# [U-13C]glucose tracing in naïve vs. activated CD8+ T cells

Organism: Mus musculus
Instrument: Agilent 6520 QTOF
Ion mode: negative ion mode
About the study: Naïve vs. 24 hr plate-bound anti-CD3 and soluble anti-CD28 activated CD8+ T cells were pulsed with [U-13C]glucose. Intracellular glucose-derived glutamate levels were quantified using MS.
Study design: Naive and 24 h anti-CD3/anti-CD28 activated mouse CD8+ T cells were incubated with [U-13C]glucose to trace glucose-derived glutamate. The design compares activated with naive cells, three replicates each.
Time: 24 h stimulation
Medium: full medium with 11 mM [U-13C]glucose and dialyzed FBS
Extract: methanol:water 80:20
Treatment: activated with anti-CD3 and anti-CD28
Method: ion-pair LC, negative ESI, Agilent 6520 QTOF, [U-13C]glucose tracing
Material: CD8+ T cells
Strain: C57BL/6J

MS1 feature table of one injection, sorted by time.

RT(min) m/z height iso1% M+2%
2.83 280.997 2.2e3 - -
2.83 303.003 1.3e3 - -
2.83 150.998 1.3e3 - -
2.83 226.995 4.3e3 - -
2.83 333.010 1.5e3 - -
2.83 389.005 1.2e3 - -
2.83 259.004 2.8e3 - -
2.83 276.998 2.6e3 - -
2.83 247.000 1.3e3 - -
2.83 229.000 1.3e3 - -
2.83 409.007 1.2e3 - -
2.84 395.008 1.5e3 - -
2.84 331.005 1.4e3 - -
2.84 387.017 1.4e3 - -
2.84 397.010 1.4e3 - -
2.84 335.008 1.3e3 - -
2.84 317.008 1.3e3 - -
2.84 289.010 1.3e3 - -
2.84 357.006 1.8e3 - -
2.85 337.008 1.5e3 - -
2.85 275.000 1.5e3 - -
2.85 385.007 1.4e3 - -
2.85 449.016 1.2e3 - -
2.85 439.013 1.4e3 - -
2.85 427.011 1.2e3 - -
2.85 315.013 1.2e3 - -
2.85 345.003 1.2e3 - -
2.85 231.001 1.2e3 - -
2.85 489.016 1.2e3 - -
2.85 391.006 1.9e3 - -
2.85 337.012 1.5e3 - -
2.85 321.008 1.4e3 - -
2.85 377.002 1.2e3 - -
2.85 395.004 1.2e3 - -
2.86 273.012 1.5e3 - -
2.86 349.007 1.2e3 - -
2.86 435.011 1.2e3 - -
2.86 129.018 1.5e3 - -
2.87 269.001 1.6e3 - -
2.87 387.011 1.3e3 - -
2.87 311.004 1.2e3 - -
2.87 225.001 1.5e3 - -
2.87 501.020 1.2e3 - -
2.88 345.007 1.2e3 - -
2.88 353.014 1.5e3 - -
2.88 433.016 1.3e3 - -
2.88 317.006 1.3e3 - -
2.88 439.013 1.3e3 - -
2.89 287.004 1.4e3 - -
2.89 329.000 1.4e3 - -
2.89 441.009 1.4e3 - -
2.89 313.006 1.2e3 - -
2.89 236.994 1.3e3 - -
2.89 377.009 1.3e3 - -
2.89 413.008 1.2e3 - -
2.89 397.007 1.2e3 - -
2.90 379.000 2.0e3 - -
2.90 325.004 1.9e3 - -
2.90 419.017 1.6e3 - -
2.90 405.010 1.6e3 - -
2.90 335.003 1.4e3 - -
2.90 367.008 1.3e3 - -
2.90 411.006 1.2e3 - -
2.90 359.004 1.8e3 - -
2.90 381.007 1.4e3 - -
2.90 469.018 1.3e3 - -
2.90 345.000 1.3e3 - -
2.90 223.012 1.2e3 - -
2.90 315.005 1.2e3 - -
2.90 395.012 1.2e3 - -
2.90 278.993 1.4e3 - -
2.90 321.011 1.3e3 - -
2.91 218.991 1.7e3 - -
2.91 351.007 1.7e3 21 -
2.91 274.997 1.6e3 - -
2.91 256.999 1.5e3 - -
2.91 251.003 1.3e3 - -
2.92 505.017 1.2e3 - -
2.92 437.016 1.8e3 - -
2.92 337.011 1.6e3 - -
2.92 407.009 1.5e3 - -
2.92 263.002 1.5e3 - -
2.92 383.014 1.4e3 - -
2.92 429.014 1.3e3 - -
2.93 395.005 1.4e3 - -
2.93 301.007 1.7e3 - -
2.93 357.010 1.5e3 - -
2.93 253.001 1.2e3 - -
2.94 273.014 1.7e3 - -
2.94 317.004 1.2e3 - -
2.94 264.997 1.8e3 - -
2.94 303.003 1.3e3 - -
2.94 363.006 1.2e3 - -
2.94 325.005 1.6e3 - -
2.94 387.010 1.4e3 - -
2.94 377.005 1.3e3 - -
2.94 252.995 1.3e3 - -
2.95 305.010 1.3e3 - -
2.95 239.003 1.2e3 - -
2.95 357.006 1.8e3 - -
